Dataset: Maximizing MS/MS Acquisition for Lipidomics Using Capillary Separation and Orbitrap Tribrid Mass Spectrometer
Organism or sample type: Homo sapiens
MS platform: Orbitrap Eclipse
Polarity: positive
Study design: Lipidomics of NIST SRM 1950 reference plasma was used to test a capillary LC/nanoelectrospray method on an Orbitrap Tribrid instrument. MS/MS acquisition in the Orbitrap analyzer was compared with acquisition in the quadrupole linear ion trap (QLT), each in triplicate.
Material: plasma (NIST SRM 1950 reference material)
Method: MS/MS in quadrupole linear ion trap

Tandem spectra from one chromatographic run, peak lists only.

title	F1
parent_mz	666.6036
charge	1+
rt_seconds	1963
|mass/charge|Int.|
|---|---|
|666.6130|74|
|649.4951|61|
|648.6970|100|
|631.5630|66|
|630.6830|17|
|624.7840|16|
|610.3340|14|
|554.2720|57|
|553.4090|22|
|542.5900|25|
|500.8191|15|
|498.2541|48|
|497.2540|48|
|496.4250|20|
|458.8441|18|
|439.1980|14|
|416.8250|14|
|369.1190|16|
|367.6891|15|
|367.2661|51|
|365.4510|52|
|341.2391|40|
|339.3420|62|
|311.1960|19|
|184.0441|23|
|109.1100|15|
|97.1211|13|
|80.9490|14|

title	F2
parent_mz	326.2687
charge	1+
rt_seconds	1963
|mass/charge|Int.|
|---|---|
|309.1910|8|
|307.9390|6|
|295.9850|7|
|284.1861|14|
|264.2550|6|
|254.1960|5|
|253.1060|8|
|242.0100|100|
|224.0950|11|
|207.0611|6|
|182.9870|21|
|175.0241|9|
|165.0501|14|
|147.0121|7|
|121.1500|19|
|112.1010|6|
|108.8900|6|
|97.1240|6|
|95.0400|10|
|89.1061|16|
|88.0490|39|
|84.9500|23|
|80.9920|5|
|73.0271|7|
|71.0030|24|
|58.9771|78|
|58.0030|7|
|54.9300|5|

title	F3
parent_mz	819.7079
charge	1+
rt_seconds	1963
|mass/charge|Int.|
|---|---|
|187.0320|11|
|186.0500|44|
|185.0390|47|
|184.1290|100|
|86.0470|6|

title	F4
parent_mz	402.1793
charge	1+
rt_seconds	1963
|mass/charge|Int.|
|---|---|
|314.1270|28|
|312.8220|7|
|299.9700|39|
|299.0220|18|
|296.1501|90|
|295.1391|25|
|240.0830|56|
|239.0551|45|
|228.0510|19|
|227.0190|16|
|226.0361|96|
|224.9680|74|
|222.1330|64|
|221.0361|36|
|184.9820|6|
|171.1000|24|
|167.9831|12|
|167.0291|16|
|156.8820|7|
|149.9100|14|
|149.0560|19|
|128.9980|15|
|100.0590|34|
|99.0571|100|
|92.1271|6|
|91.0500|13|
|74.0730|8|
|72.9791|16|

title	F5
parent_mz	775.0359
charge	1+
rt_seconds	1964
|mass/charge|Int.|
|---|---|
|714.8740|20|
|605.0010|21|
|590.9510|14|
|577.9811|18|
|541.8951|28|
|513.8500|25|
|509.9091|42|
|482.7610|20|
|467.8030|28|
|440.8150|14|
|425.8570|29|
|383.7910|23|
|370.1371|13|
|355.8840|19|
|315.3000|100|
|314.3300|55|
|300.1060|20|
|298.9920|19|
|296.0890|15|
|295.0850|16|
|241.0600|14|
|240.0430|23|
|239.1221|36|
|226.9351|15|
|224.9910|33|
|221.0730|25|
|184.0340|44|
|149.0990|14|

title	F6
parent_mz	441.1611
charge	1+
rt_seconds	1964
|mass/charge|Int.|
|---|---|
|385.2511|4|
|381.2261|11|
|370.7990|5|
|356.7930|10|
|352.0410|34|
|329.1500|4|
|265.1200|4|
|199.0250|4|
|181.0421|6|
|159.0560|12|
|153.0410|4|
|128.9940|4|
|121.0931|5|
|111.0460|4|
|109.1290|6|
|99.0610|100|
|94.9970|3|
|81.0580|3|
|70.9110|5|

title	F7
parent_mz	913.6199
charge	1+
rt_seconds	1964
|mass/charge|Int.|
|---|---|
|895.6830|53|
|877.5110|5|
|836.6240|9|
|670.4950|8|
|648.6230|15|
|632.9840|3|
|632.5260|4|
|630.9031|6|
|612.5970|5|
|610.8110|6|
|599.5870|4|
|567.4440|4|
|555.5710|4|
|512.3080|5|
|407.2590|3|
|320.1041|7|
|307.7820|9|
|283.9930|62|
|282.0820|8|
|267.8980|4|
|267.1150|6|
|262.2830|7|
|260.9160|5|
|184.0601|100|
|134.9150|3|
|125.1131|6|
|104.1000|31|
|86.0721|25|

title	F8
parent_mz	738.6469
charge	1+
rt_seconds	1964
|mass/charge|Int.|
|---|---|
|617.7610|4|
|617.0380|4|
|616.5150|10|
|599.5781|15|
|576.0121|4|
|557.5520|4|
|535.7310|5|
|493.9750|4|
|453.3411|3|
|313.3630|4|
|265.3030|19|
|264.2141|19|
|185.9741|8|
|185.0030|29|
|184.0750|100|

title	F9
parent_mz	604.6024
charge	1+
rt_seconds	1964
|mass/charge|Int.|
|---|---|
|586.7020|6|
|345.3551|4|
|282.2340|12|
|264.2440|100|
|252.2560|13|
|236.2510|5|
|97.0560|3|
|95.0670|3|
|83.0241|3|
|81.0300|4|

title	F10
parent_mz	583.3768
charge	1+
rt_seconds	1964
|mass/charge|Int.|
|---|---|
|555.4980|17|
|533.3280|22|
|527.3750|89|
|508.8611|24|
|507.0131|14|
|485.2520|36|
|476.3741|99|
|471.2380|50|
|467.6690|21|
|432.7980|70|
|414.8900|15|
|375.9900|26|
|367.3140|16|
|354.2050|14|
|335.1291|17|
|284.7500|24|
|284.0470|15|
|241.1840|19|
|227.9540|14|
|227.2251|21|
|224.9910|21|
|216.0361|100|
|184.1640|14|
|158.9700|17|
|119.9920|15|
|102.0140|55|
|100.8950|14|
|84.0340|49|

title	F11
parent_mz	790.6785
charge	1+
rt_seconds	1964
|mass/charge|Int.|
|---|---|
|185.9671|10|
|185.0291|22|
|184.0231|100|

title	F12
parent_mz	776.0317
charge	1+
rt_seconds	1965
|mass/charge|Int.|
|---|---|
|716.0201|48|
|605.9561|43|
|592.0620|20|
|579.2980|13|
|578.8990|38|
|564.9290|14|
|552.9700|23|
|542.9530|49|
|526.9010|26|
|514.7571|59|
|511.5900|17|
|510.9240|100|
|483.9041|35|
|468.9160|69|
|441.8960|24|
|426.7600|60|
|400.7890|19|
|385.0830|22|
|384.6600|29|
|371.0110|15|
|356.9800|17|
|316.2670|15|
|315.2050|29|
|239.2630|14|
|238.9130|13|
|225.0271|22|
|221.0720|15|
|183.9480|36|

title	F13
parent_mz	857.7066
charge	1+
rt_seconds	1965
|mass/charge|Int.|
|---|---|
|674.5450|9|
|186.1741|13|
|185.0950|25|
|184.0941|100|
|86.0390|10|

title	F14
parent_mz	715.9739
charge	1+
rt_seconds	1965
|mass/charge|Int.|
|---|---|
|606.0110|46|
|592.2460|8|
|591.8760|12|
|578.9990|85|
|565.1611|13|
|564.7490|15|
|563.9360|14|
|542.9171|41|
|537.8990|9|
|536.7540|10|
|515.8820|8|
|514.7971|37|
|510.8750|100|
|495.7821|8|
|484.8970|8|
|483.8911|35|
|468.9481|74|
|441.8330|45|
|426.7380|90|
|425.9830|9|
|400.7340|18|
|399.7890|31|
|398.7990|8|
|385.2861|9|
|384.7061|78|
|383.7531|12|
|371.9501|8|
|356.6971|48|

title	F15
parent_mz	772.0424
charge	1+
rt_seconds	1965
|mass/charge|Int.|
|---|---|
|712.8990|6|
|507.7981|6|
|423.7510|5|
|370.2000|35|
|369.1780|35|
|355.9890|8|
|313.8611|5|
|313.0250|5|
|300.0430|40|
|299.0131|67|
|296.0360|39|
|295.0500|46|
|285.1210|6|
|281.9930|5|
|281.0820|8|
|240.0280|61|
|239.1000|100|
|227.0200|10|
|226.0341|30|
|225.0231|94|
|222.0960|33|
|221.0460|89|
|183.9850|31|
|167.9260|18|
|167.0291|26|
|149.0760|38|
|91.0180|8|
|73.0250|12|

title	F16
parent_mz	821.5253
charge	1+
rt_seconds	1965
|mass/charge|Int.|
|---|---|
|762.6720|12|
|638.6070|11|
|186.1410|7|
|185.1491|14|
|184.0710|100|
|86.1231|4|

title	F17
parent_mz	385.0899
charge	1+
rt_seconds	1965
|mass/charge|Int.|
|---|---|
|356.7470|41|
|313.1500|5|
|299.0840|26|
|295.1120|14|
|281.0161|4|
|239.0420|49|
|227.0800|14|
|225.0201|100|
|221.0871|45|
|167.0260|16|
|149.0500|21|
|99.1190|13|
|91.0301|13|
|72.9851|14|

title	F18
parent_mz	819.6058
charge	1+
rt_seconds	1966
|mass/charge|Int.|
|---|---|
|187.0240|12|
|186.0701|47|
|185.0810|48|
|184.0621|100|
|86.0791|7|

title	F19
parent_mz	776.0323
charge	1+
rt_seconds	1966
|mass/charge|Int.|
|---|---|
|760.4320|27|
|717.0361|68|
|606.9481|35|
|593.0980|25|
|592.7661|17|
|579.9110|79|
|565.9850|17|
|543.9000|44|
|542.9301|34|
|516.9660|22|
|515.9991|40|
|511.9060|100|
|510.8481|37|
|484.8781|19|
|483.7601|19|
|469.8351|58|
|468.8340|22|
|441.8621|20|
|427.7291|58|
|400.6910|19|
|384.7680|22|
|372.0520|17|
|356.8950|18|
|239.0970|36|
|225.0400|21|
|222.9371|21|
|183.9150|48|
|150.0880|17|

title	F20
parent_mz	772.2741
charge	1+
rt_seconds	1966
|mass/charge|Int.|
|---|---|
|716.5540|17|
|715.0900|9|
|592.6641|30|
|570.6640|21|
|541.9210|13|
|513.8500|9|
|509.8980|24|
|467.9950|12|
|315.2841|100|
|314.2931|48|
|300.1180|18|
|299.1891|14|
|295.0570|10|
|241.1030|14|
|239.9890|16|
|239.0181|26|
|227.0001|24|
|226.0490|14|
|225.0560|21|
|223.0560|9|
|222.1080|14|
|221.0690|25|
|185.0691|9|
|184.0390|95|
|167.0890|13|
|149.0060|15|
|147.0250|22|
|86.0750|12|

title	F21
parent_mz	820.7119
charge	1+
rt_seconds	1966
|mass/charge|Int.|
|---|---|
|188.1021|4|
|187.0770|11|
|186.0760|28|
|185.0750|25|
|184.1000|100|
|86.0850|5|

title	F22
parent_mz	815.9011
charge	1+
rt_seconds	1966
|mass/charge|Int.|
|---|---|
|797.7880|31|
|738.7521|10|
|632.7401|7|
|614.7510|34|
|264.2721|57|
|185.9050|7|
|126.8390|29|
|125.9280|100|
|119.8490|4|
|99.1030|18|
|97.1110|12|
|95.8710|17|
|86.9000|94|
|85.9990|16|

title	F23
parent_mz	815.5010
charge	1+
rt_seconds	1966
|mass/charge|Int.|
|---|---|
|797.7300|6|
|614.6851|6|
|264.2740|9|
|183.9160|100|
|125.8340|19|
|99.0040|4|
|86.9510|32|

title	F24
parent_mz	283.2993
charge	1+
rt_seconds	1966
|mass/charge|Int.|
|---|---|
|142.1261|100|
|88.0601|42|
|54.9771|11|

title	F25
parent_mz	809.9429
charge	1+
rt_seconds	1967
|mass/charge|Int.|
|---|---|
|750.6220|8|
|626.6050|11|
|185.0040|13|
|184.0641|100|
|86.0191|5|

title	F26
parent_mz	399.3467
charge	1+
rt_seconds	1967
|mass/charge|Int.|
|---|---|
|382.3930|24|
|372.7060|43|
|358.8100|36|
|356.7290|54|
|300.1750|31|
|299.1680|21|
|295.1871|30|
|277.0310|49|
|267.1410|92|
|249.1810|37|
|220.9891|29|
|199.9480|44|
|199.0220|76|
|165.1191|16|
|147.0900|27|
|143.0341|21|
|129.0350|38|
|112.0130|23|
|102.0260|28|
|101.0010|50|
|98.9080|19|
|88.0640|100|
|85.0631|39|
|83.0960|25|
|70.9620|55|
|57.9350|20|
|56.9430|93|
|54.9350|18|

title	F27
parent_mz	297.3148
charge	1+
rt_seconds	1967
|mass/charge|Int.|
|---|---|
|283.0290|15|
|281.2210|6|
|280.8870|5|
|279.1511|5|
|229.0011|13|
|227.0181|100|
|226.1200|11|
|225.0520|33|
|199.0211|5|
|153.0310|3|
|139.1191|5|
|133.0450|5|
|125.0110|5|
|121.1170|6|
|109.1120|5|
|97.0591|11|
|93.0640|7|
|90.9980|22|
|84.9980|5|
|83.0810|9|
|81.0260|15|
|74.9280|7|
|73.9830|4|
|73.0510|24|
|70.9530|12|
|68.9491|13|
|57.0451|22|
|54.9180|22|

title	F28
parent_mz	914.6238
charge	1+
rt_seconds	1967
|mass/charge|Int.|
|---|---|
|896.7010|51|
|837.6920|8|
|819.6260|6|
|649.6990|18|
|648.4171|55|
|630.3090|11|
|622.2360|6|
|615.4740|6|
|611.3760|6|
|572.1951|9|
|571.5540|8|
|571.0890|8|
|513.1610|12|
|447.3490|8|
|309.1251|6|
|285.1521|6|
|284.7511|7|
|284.1910|18|
|283.8751|47|
|281.9410|8|
|264.0750|10|
|253.2360|8|
|249.0150|7|
|185.1700|10|
|184.1500|100|
|104.9810|8|
|104.1390|26|
|86.0510|31|

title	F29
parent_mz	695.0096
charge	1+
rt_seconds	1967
|mass/charge|Int.|
|---|---|
|635.6190|5|
|635.2600|5|
|634.8510|5|
|585.0320|19|
|584.5341|5|
|557.9550|8|
|557.5850|5|
|553.0270|100|
|526.0330|44|
|525.5400|5|
|516.1790|5|
|511.7150|8|
|510.9320|67|
|483.8391|22|
|483.0120|7|
|469.9970|5|
|468.9120|36|
|468.4380|8|
|455.8800|4|
|441.8890|16|
|426.8630|35|
|426.4431|7|
|400.0070|6|
|399.1981|7|
|398.7260|5|
|384.8911|18|
|373.1691|5|
|356.7581|14|

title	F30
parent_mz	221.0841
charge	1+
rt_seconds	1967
|mass/charge|Int.|
|---|---|
|208.8761|10|
|205.1990|3|
|181.0240|4|
|177.0520|6|
|163.0670|4|
|148.9621|100|
|135.0861|5|
|123.0550|3|
|121.0800|5|
|109.0250|3|
|98.9330|3|
|95.0780|4|
|93.0310|13|
|91.9870|5|
|91.1050|23|
|89.0571|3|
|83.0800|3|
|75.0790|10|
|73.9840|5|
|73.0181|23|
|69.0121|3|
|56.9010|5|
|44.9380|5|

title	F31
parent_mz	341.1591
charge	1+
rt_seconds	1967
|mass/charge|Int.|
|---|---|
|325.0970|34|
|323.1350|4|
|285.2970|4|
|123.0630|3|
|111.0590|4|
|99.1340|100|
|95.0610|5|
|91.0601|77|
|85.1200|5|
|83.0170|7|
|81.0940|4|
|74.9920|3|
|72.9781|89|
|71.0490|9|
|68.9690|4|
|56.9720|15|
|54.9310|15|

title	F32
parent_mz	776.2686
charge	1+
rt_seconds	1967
|mass/charge|Int.|
|---|---|
|716.0231|62|
|606.0710|50|
|593.6480|34|
|591.9700|24|
|578.9570|76|
|564.9240|16|
|553.0181|21|
|542.9221|54|
|526.9221|21|
|525.8571|14|
|515.8800|16|
|514.7791|59|
|510.9691|100|
|483.8460|46|
|468.8730|85|
|441.7890|38|
|426.7580|66|
|400.8570|16|
|399.7080|20|
|384.7270|46|
|316.2541|20|
|315.1870|14|
|300.9450|20|
|240.9911|15|
|239.0760|19|
|225.0130|19|
|183.9890|69|
|147.0171|21|

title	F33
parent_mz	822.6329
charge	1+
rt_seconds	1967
|mass/charge|Int.|
|---|---|
|764.6750|28|
|640.6671|46|
|185.0520|14|
|184.0891|100|
|86.0810|7|

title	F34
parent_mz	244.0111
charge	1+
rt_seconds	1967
|mass/charge|Int.|
|---|---|
|233.9180|3|
|226.0731|4|
|216.0150|8|
|161.9710|5|
|159.9901|12|
|114.0451|4|
|111.9870|6|
|84.9490|5|
|83.0670|100|
|73.0840|24|
|55.0081|92|

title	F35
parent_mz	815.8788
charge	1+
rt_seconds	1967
|mass/charge|Int.|
|---|---|
|797.7570|6|
|614.7330|5|
|264.2161|9|
|183.8820|100|
|183.2310|17|
|98.0480|5|

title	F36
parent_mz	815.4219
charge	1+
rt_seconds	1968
|mass/charge|Int.|
|---|---|
|797.8051|4|
|614.7210|4|
|264.2520|5|
|183.8561|100|
|88.1170|23|
|86.9810|36|

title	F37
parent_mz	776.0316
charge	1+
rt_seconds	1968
|mass/charge|Int.|
|---|---|
|718.0261|53|
|654.6301|54|
|607.9790|34|
|593.8611|16|
|581.2510|17|
|580.8610|55|
|566.7661|27|
|565.9270|23|
|555.0721|25|
|544.8420|46|
|543.8670|19|
|539.8340|14|
|528.8500|21|
|517.5370|14|
|516.8281|57|
|512.9760|100|
|512.0390|15|
|497.9120|14|
|485.8360|35|
|471.2050|18|
|470.8280|41|
|469.9370|18|
|444.8370|24|
|443.7940|26|
|428.8710|55|
|386.7650|39|
|358.8020|15|
|142.0830|13|

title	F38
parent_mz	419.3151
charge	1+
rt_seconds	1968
|mass/charge|Int.|
|---|---|
|403.1960|37|
|389.1820|17|
|282.8671|14|
|269.2880|16|
|265.1970|28|
|233.2440|22|
|211.0840|20|
|208.8850|13|
|172.0230|67|
|170.9320|100|
|169.0940|24|
|165.0020|12|
|155.0400|19|
|150.9470|51|
|150.0441|87|
|148.9860|96|
|133.0631|21|
|123.0310|20|
|109.0971|24|
|104.9031|15|
|97.1000|14|
|95.0931|20|
|86.0991|14|
|85.0950|72|
|83.1200|19|
|72.0530|57|
|68.9670|24|
|56.9120|90|

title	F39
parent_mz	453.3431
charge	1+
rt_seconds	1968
|mass/charge|Int.|
|---|---|
|444.1770|9|
|435.7930|7|
|435.3470|100|
|397.2130|5|
|389.6710|5|
|339.6630|6|
|336.1920|17|
|326.1510|6|
|307.0820|7|
|283.2420|5|
|268.7440|4|
|240.2800|9|
|239.0871|6|
|228.1140|4|
|226.0231|5|
|210.1860|32|
|209.1300|16|
|188.8960|4|
|148.9150|5|
|145.0801|4|
|143.0221|8|
|133.0700|6|
|123.1210|4|
|84.9880|8|
|71.0950|9|
|68.9890|7|
|66.9610|5|
|62.0211|4|

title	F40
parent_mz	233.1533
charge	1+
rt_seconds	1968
|mass/charge|Int.|
|---|---|
|217.1200|17|
|215.0520|32|
|205.2260|17|
|191.0470|59|
|189.2131|13|
|187.1390|16|
|184.9350|13|
|177.9580|35|
|177.0720|80|
|162.9140|22|
|160.7980|13|
|159.0881|19|
|144.9940|24|
|135.0340|38|
|131.0401|31|
|123.0311|19|
|121.1180|21|
|109.1001|16|
|105.0740|20|
|95.0570|22|
|86.9940|16|
|80.9490|15|
|79.0461|11|
|71.1051|13|
|69.0980|15|
|58.9470|39|
|57.0260|100|
|54.9540|14|

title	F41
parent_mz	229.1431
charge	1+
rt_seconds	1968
|mass/charge|Int.|
|---|---|
|210.9521|4|
|183.1161|5|
|173.0391|4|
|159.0870|4|
|151.0800|10|
|145.1321|3|
|142.0960|3|
|123.1141|7|
|110.9860|4|
|109.1070|5|
|108.0100|8|
|105.0351|8|
|101.1090|3|
|100.0201|100|
|99.0560|3|
|97.0720|4|
|95.0820|10|
|88.1110|21|
|81.0160|3|
|72.9080|4|
|69.0070|36|
|56.9151|8|
|56.0871|4|
|54.9860|13|

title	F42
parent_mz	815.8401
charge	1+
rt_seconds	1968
|mass/charge|Int.|
|---|---|
|797.8010|4|
|614.7031|4|
|264.2390|6|
|183.8140|100|
|183.0590|11|
|87.0410|25|

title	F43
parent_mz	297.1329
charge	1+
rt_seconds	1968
|mass/charge|Int.|
|---|---|
|282.9580|21|
|281.0861|9|
|279.1220|4|
|229.1670|10|
|228.8360|6|
|227.8721|4|
|227.0480|100|
|225.9910|13|
|225.0280|24|
|199.0800|4|
|149.0710|4|
|139.1121|4|
|123.0030|4|
|121.1410|5|
|111.1240|5|
|109.0630|4|
|97.0360|10|
|95.0041|7|
|93.1000|10|
|91.0640|27|
|83.0600|9|
|80.9770|8|
|75.0301|5|
|72.9991|16|
|68.9470|10|
|67.0080|4|
|56.9610|19|
|54.9610|23|

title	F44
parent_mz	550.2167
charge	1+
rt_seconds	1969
|mass/charge|Int.|
|---|---|
|510.9700|10|
|497.4270|19|
|468.9530|41|
|441.0270|10|
|426.7921|60|
|384.7380|100|
|372.1390|10|
|371.0831|8|
|370.1620|8|
|357.0930|15|
|356.2330|6|
|301.9510|7|
|301.1100|6|
|300.0140|6|
|299.0901|6|
|297.1540|6|
|242.1270|7|
|241.1730|17|
|240.1410|16|
|239.0670|22|
|227.0641|20|
|225.8910|7|
|224.9201|13|
|224.1180|6|
|223.0560|12|
|222.1060|13|
|221.0950|20|
|148.9700|6|

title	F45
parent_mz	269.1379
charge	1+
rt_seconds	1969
|mass/charge|Int.|
|---|---|
|251.9981|7|
|228.0531|20|
|217.0141|5|
|214.2071|11|
|210.0321|6|
|168.2150|8|
|158.0820|26|
|154.1461|13|
|150.1260|5|
|137.0801|8|
|125.1200|5|
|123.0370|8|
|115.1431|5|
|99.9740|47|
|99.0230|100|
|97.0200|8|
|95.9751|5|
|88.0660|8|
|82.0750|5|
|81.0700|7|
|72.0701|5|
|71.0090|19|
|70.0540|9|
|69.0150|8|
|57.9320|6|
|56.9631|41|
|55.9750|10|
|54.9120|60|

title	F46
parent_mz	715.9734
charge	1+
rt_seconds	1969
|mass/charge|Int.|
|---|---|
|607.0181|47|
|592.8730|36|
|579.9930|90|
|565.8641|18|
|564.9871|26|
|543.8320|23|
|543.0250|13|
|537.9920|13|
|527.8370|17|
|516.8260|17|
|515.7440|26|
|511.8661|100|
|510.8870|15|
|485.0011|16|
|470.2740|26|
|469.7830|60|
|468.8100|19|
|442.7141|34|
|441.8651|25|
|428.1870|18|
|427.7860|87|
|426.8030|38|
|401.9921|16|
|400.8221|44|
|399.7960|29|
|386.0140|30|
|384.7760|37|
|357.8880|25|

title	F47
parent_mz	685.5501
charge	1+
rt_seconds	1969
|mass/charge|Int.|
|---|---|
|570.5580|100|
|430.1200|8|
|359.9940|13|
|359.0620|10|
|356.1391|6|
|354.8791|5|
|340.9771|5|
|272.3250|3|
|264.2480|4|
|225.9441|4|
|223.0781|4|
|202.1120|3|
|184.0060|11|
|167.1000|3|
|136.0840|3|
|72.9580|8|
|69.0151|4|

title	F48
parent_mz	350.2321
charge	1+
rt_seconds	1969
|mass/charge|Int.|
|---|---|
|294.1480|91|
|252.2350|22|
|251.8931|41|
|248.0810|14|
|234.1070|25|
|209.0931|42|
|206.2321|20|
|171.1531|100|
|166.0121|12|
|164.0920|24|
|161.1911|22|
|148.8570|12|
|148.0400|21|
|147.1710|37|
|142.9890|18|
|135.0861|9|
|133.1090|77|
|121.9650|11|
|120.8900|20|
|114.0480|19|
|113.0800|13|
|99.0940|42|
|97.0990|13|
|88.9200|16|
|74.0230|16|
|70.9990|17|
|56.9360|36|
|54.9080|9|

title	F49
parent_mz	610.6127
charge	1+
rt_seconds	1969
|mass/charge|Int.|
|---|---|
|593.3990|5|
|592.6230|100|
|575.7000|4|
|575.3781|6|
|574.5801|12|
|510.8820|5|
|441.8381|4|
|337.2660|8|
|326.3280|5|
|313.2271|5|
|311.1640|3|
|284.2321|9|
|274.3210|7|
|270.1940|7|
|256.2860|14|
|252.1451|5|
|238.2150|6|
|184.0321|4|
|97.0600|6|
|95.0090|4|
|83.0840|4|
|81.0290|4|

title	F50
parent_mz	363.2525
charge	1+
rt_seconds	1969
|mass/charge|Int.|
|---|---|
|329.2731|17|
|319.1960|12|
|307.0780|10|
|306.2270|9|
|303.9521|17|
|286.1090|11|
|266.2640|12|
|265.2120|10|
|250.8640|17|
|245.2280|17|
|233.0120|16|
|204.0620|8|
|202.0410|35|
|173.0520|16|
|167.9060|8|
|150.9160|8|
|150.0850|65|
|148.9870|100|
|135.0841|12|
|121.0590|25|
|110.9010|9|
|109.1400|18|
|88.1000|51|
|86.0190|9|
|84.9720|24|
|71.0410|12|
|60.0191|9|
|56.9670|84|

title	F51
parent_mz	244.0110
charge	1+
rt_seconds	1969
|mass/charge|Int.|
|---|---|
|228.9571|3|
|217.9840|10|
|190.0840|4|
|187.7771|3|
|172.0170|3|
|165.1371|4|
|161.9780|14|
|161.1030|4|
|157.8121|5|
|146.9240|7|
|143.9220|3|
|134.0980|4|
|123.1330|5|
|115.0620|100|
|113.9401|6|
|111.1011|6|
|109.0230|6|
|101.1170|6|
|98.9761|7|
|97.1350|13|
|96.0010|3|
|83.1181|10|
|72.9160|14|
|69.0171|46|
|54.9110|8|
